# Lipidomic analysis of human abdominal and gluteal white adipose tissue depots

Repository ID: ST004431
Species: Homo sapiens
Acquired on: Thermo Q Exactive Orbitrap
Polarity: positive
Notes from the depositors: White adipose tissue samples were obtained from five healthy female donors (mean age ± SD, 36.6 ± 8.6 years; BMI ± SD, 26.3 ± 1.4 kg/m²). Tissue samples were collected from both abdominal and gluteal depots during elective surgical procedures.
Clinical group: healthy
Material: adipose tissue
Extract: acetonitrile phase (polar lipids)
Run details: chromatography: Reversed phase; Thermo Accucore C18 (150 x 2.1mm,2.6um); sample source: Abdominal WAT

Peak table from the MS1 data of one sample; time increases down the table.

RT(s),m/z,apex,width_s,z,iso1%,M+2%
1977,593.5453,3.9e4,55,3,91,-
1977,708.7605,3.9e4,11,-,-,-
1977,655.8162,3.9e4,19,-,-,-
1977,690.8337,3.3e4,33,-,-,-
1977,386.9255,3.2e4,14,-,-,-
1977,290.8673,3.2e4,11,-,-,-
1977,440.8720,3.1e4,14,-,-,-
1977,317.8862,3.1e4,13,-,-,-
1977,348.8862,2.9e4,11,-,-,-
1977,700.0428,2.8e4,30,-,-,-
1977,528.8567,2.7e4,11,-,-,-
1977,524.7726,2.5e4,11,-,-,-
1977,351.2537,2.5e4,36,-,-,-
1980,430.8545,2.0e5,27,-,-,-
1980,352.8457,1.1e5,24,-,-,-
1980,382.8380,9.9e4,27,-,-,-
1980,504.7988,8.7e4,25,-,-,-
1980,544.8355,7.0e4,22,-,-,-
1980,572.7863,6.8e4,16,-,-,-
1980,538.8786,6.1e4,25,-,-,-
1980,330.8635,6.0e4,33,-,-,-
1980,612.8229,5.2e4,30,-,-,-
1980,510.7551,4.9e4,22,-,-,-
1980,680.8099,4.7e4,14,-,-,-
1980,586.2077,4.0e4,46,-,-,-
1980,630.4013,3.9e4,52,-,-,-
1980,618.7789,3.4e4,16,-,-,-
1980,699.8420,3.4e4,19,-,-,-
1980,300.8445,3.4e4,19,-,-,-
1980,308.8483,3.0e4,13,-,-,-
1980,620.5944,2.9e4,16,-,-,-
1980,460.8699,2.7e4,16,-,-,-
1980,280.8988,2.5e4,14,-,-,-
1980,318.9378,2.4e4,19,-,-,-
1983,262.8886,2.0e5,38,-,-,-
1983,436.8110,1.3e5,30,-,-,-
1983,470.8917,8.3e4,33,-,-,-
1983,550.7914,3.8e4,25,-,-,-
1983,540.7350,3.7e4,22,-,-,-
1983,562.7164,3.4e4,22,-,-,-
1983,404.8076,3.1e4,16,-,-,-
1983,696.7884,3.0e4,19,-,-,-
1983,744.0690,3.0e4,30,-,-,-
1983,322.9341,3.0e4,19,-,-,-
1983,259.1184,2.6e4,85,-,-,-
1983,666.9220,2.5e4,16,-,-,-
1983,488.7729,2.5e4,14,-,-,-
1986,408.8606,7.2e4,38,-,-,-
1986,644.9093,4.8e4,19,-,-,-
1986,566.7697,4.4e4,52,-,-,-
1986,601.0504,4.1e4,44,-,-,-
1986,384.7969,3.9e4,44,-,-,-
1986,664.8233,3.7e4,27,-,-,-
1986,691.0367,3.6e4,27,-,-,-
1986,615.7261,3.5e4,49,-,-,-
1986,579.0372,3.5e4,33,-,-,-
1986,726.4585,3.3e4,14,-,-,-
1986,599.3815,3.3e4,16,-,-,-
1986,708.6472,3.1e4,27,-,-,-
1986,360.8931,2.3e4,25,-,-,-
1986,271.1172,2.3e4,14,-,-,-
1988,476.8483,8.6e4,30,-,-,-
1988,522.8403,3.1e4,19,-,-,-
1988,518.7521,2.9e4,28,-,-,-
1988,634.7572,2.9e4,25,-,-,-
1988,447.8448,2.6e4,19,-,-,-
1988,518.3709,2.3e4,22,-,-,-
1988,496.7711,2.1e4,14,-,-,-
1991,402.9034,1.2e5,74,-,-,-
1991,622.8962,5.1e4,47,-,-,-
1991,482.8049,4.7e4,28,-,-,-
1991,414.8174,4.4e4,30,-,-,-
1991,400.9296,3.3e4,36,-,-,-
1991,600.8502,3.1e4,55,-,-,-
1991,420.9012,2.8e4,25,-,-,-
1991,717.4529,2.7e4,38,-,-,-
1991,458.8609,2.4e4,25,-,-,-
1994,498.7819,5.9e4,55,-,-,-
1994,532.8619,4.6e4,68,-,-,-
1994,606.8026,3.7e4,106,-,-,-
1994,417.8478,3.1e4,52,-,-,-
1994,766.6573,2.4e4,49,-,-,-
1997,334.9156,1.2e5,74,-,-,-
1997,300.0249,5.3e4,55,-,-,-
1997,538.8174,4.6e4,68,-,-,-
1997,315.9087,3.4e4,47,-,-,-
1997,358.8828,3.3e4,36,-,-,-
1997,628.7399,3.1e4,36,-,-,-
1997,376.8211,3.1e4,44,-,-,-
1997,696.7267,2.1e4,30,-,-,-
1999,430.7938,1.0e5,68,-,-,-
1999,326.9858,5.3e4,60,-,-,-
1999,403.8328,4.8e4,68,-,-,-
1999,307.9547,4.8e4,66,-,-,-
1999,381.8993,4.2e4,52,-,-,-
1999,456.9441,3.6e4,52,-,-,-
1999,341.8622,3.3e4,36,-,-,-
1999,690.7707,3.1e4,100,-,-,-
1999,280.9938,3.1e4,41,-,-,-
1999,652.2468,2.8e4,33,-,-,-
1999,373.9691,2.7e4,30,-,-,-
1999,530.8884,2.3e4,25,-,-,-
1999,371.8657,2.3e4,19,-,-,-
1999,351.9868,2.3e4,27,-,-,-
2002,659.7515,3.3e4,66,-,-,-
2002,668.7752,2.8e4,30,-,-,-
2002,316.9292,2.7e4,49,-,-,-
2005,266.9280,3.9e4,68,-,-,-
2005,279.0330,3.0e4,66,-,-,-
2005,544.3877,2.5e4,16,-,-,-
2005,437.9133,2.5e4,33,-,-,-
2005,339.2538,2.4e4,47,-,-,-
2008,348.9200,4.1e4,98,-,-,-
2008,357.9558,3.5e4,66,-,-,-
2008,865.7697,2.9e4,55,-,-,-
2008,546.8658,2.7e4,47,-,-,-
2008,637.4047,2.6e4,41,-,-,-
2008,325.9174,2.6e4,38,-,-,-
2008,436.8799,2.5e4,27,-,-,-
2008,264.9673,2.3e4,47,-,-,-
2008,331.0029,2.3e4,28,-,-,-
2010,464.8744,6.7e4,68,-,-,-
2010,292.9428,4.9e4,52,-,-,-
2010,313.9112,4.5e4,52,-,-,-
2010,367.9645,3.9e4,79,-,-,-
2010,284.9387,3.8e4,68,-,-,-
2010,645.0764,3.3e4,36,-,-,-
2010,445.9608,2.3e4,33,-,-,-
2010,314.1969,2.3e4,19,-,-,-
2013,296.8644,2.4e4,33,-,-,-
2013,414.8972,2.1e4,28,-,-,-
2013,740.6048,1.9e4,19,-,-,-
2016,486.8084,3.3e4,79,-,-,-
2019,376.8719,3.1e4,44,-,-,-
2019,347.8995,2.9e4,82,-,-,-
2019,684.7536,2.6e4,19,-,-,-
2019,594.8333,2.1e4,25,-,-,-
2021,274.9756,3.1e4,84,-,-,-
2021,257.1007,2.0e4,19,-,-,-
2021,327.1807,1.9e4,16,-,-,-
2024,610.8101,3.1e4,60,-,-,-
2024,678.7980,3.1e4,33,-,-,-
2024,430.8744,3.1e4,71,-,-,-
2024,459.8477,2.9e4,27,-,-,-
2024,637.5718,2.7e4,25,-,-,-
2024,288.1813,2.4e4,103,-,-,-
2024,496.8236,2.4e4,60,-,-,-
2024,527.8347,2.2e4,49,-,-,-
2024,284.1696,2.2e4,30,-,-,-
2024,338.9243,2.1e4,38,-,-,-
2024,334.2230,1.9e4,16,-,-,-
2027,472.9218,4.4e4,82,-,-,-
2027,348.9328,3.6e4,76,-,-,-
2027,370.9155,3.2e4,60,-,-,-
2027,266.1733,2.6e4,16,-,-,-
2027,388.2702,2.2e4,38,-,-,-
2027,368.2649,2.0e4,19,-,-,-
2027,286.2019,1.9e4,30,-,-,-
2030,385.9032,3.7e4,68,-,-,-
2030,341.8619,2.7e4,16,-,-,-
2030,354.8857,2.3e4,68,-,-,-
2032,292.9863,2.4e4,41,-,-,-
2035,440.3185,2.3e4,16,-,-,-
2035,284.1946,2.2e4,66,-,-,-
2038,622.8959,2.8e4,16,-,-,-
2038,867.7853,2.7e4,33,-,-,-
2038,346.2231,2.6e4,95,-,-,-
2038,440.8108,2.1e4,47,-,-,-
2040,300.2621,2.6e4,33,-,-,-
2043,271.1174,2.3e4,44,-,-,-
2043,452.2347,2.3e4,38,-,-,-
2043,290.2848,2.2e4,16,-,-,-
2046,630.2334,3.5e4,19,-,-,-
2046,331.0027,3.0e4,38,-,-,-
2046,565.8299,2.9e4,41,-,-,-
2046,740.6042,2.5e4,22,-,-,-
2046,668.5481,2.4e4,16,-,-,-
2046,566.8301,2.2e4,16,-,-,-
2049,296.2435,2.3e4,30,-,-,-
2049,530.3723,2.2e4,22,-,-,-
2051,374.0638,2.6e4,49,-,-,-
2051,351.8963,2.5e4,79,-,-,-
2051,614.5725,2.2e4,30,-,-,-
2051,640.5877,2.1e4,30,-,-,-
2051,329.2521,2.0e4,27,-,-,-
2054,470.8222,2.5e4,48,-,-,-
2054,329.1962,2.5e4,41,-,-,-
2054,424.2033,2.3e4,35,-,-,-
2057,444.3328,2.5e4,30,-,-,-
2057,710.6290,2.2e4,30,-,-,-
2057,318.2281,2.2e4,19,-,-,-
2057,518.3706,2.1e4,22,-,-,-
2062,644.9088,3.3e4,16,-,-,-
2062,549.3809,2.8e4,16,-,-,-
2062,640.5161,2.6e4,29,-,-,-
2062,388.2699,2.6e4,43,-,-,-
2062,544.3873,2.3e4,32,-,-,-
2062,368.2646,2.0e4,27,-,-,-
2065,637.5718,2.9e4,16,-,-,-
2065,305.1746,2.8e4,62,-,-,-
2070,664.4592,2.0e4,27,-,-,-
2073,388.3063,3.2e4,60,-,-,-
2076,351.2536,2.4e4,62,-,-,-
2076,328.0820,2.3e4,19,-,-,-
2076,865.7699,2.2e4,24,-,-,-
2078,271.1170,2.4e4,32,-,-,-
2078,286.2018,2.0e4,32,-,-,-
2089,299.1490,2.4e4,16,-,-,-
2089,313.1642,2.2e4,27,-,-,-
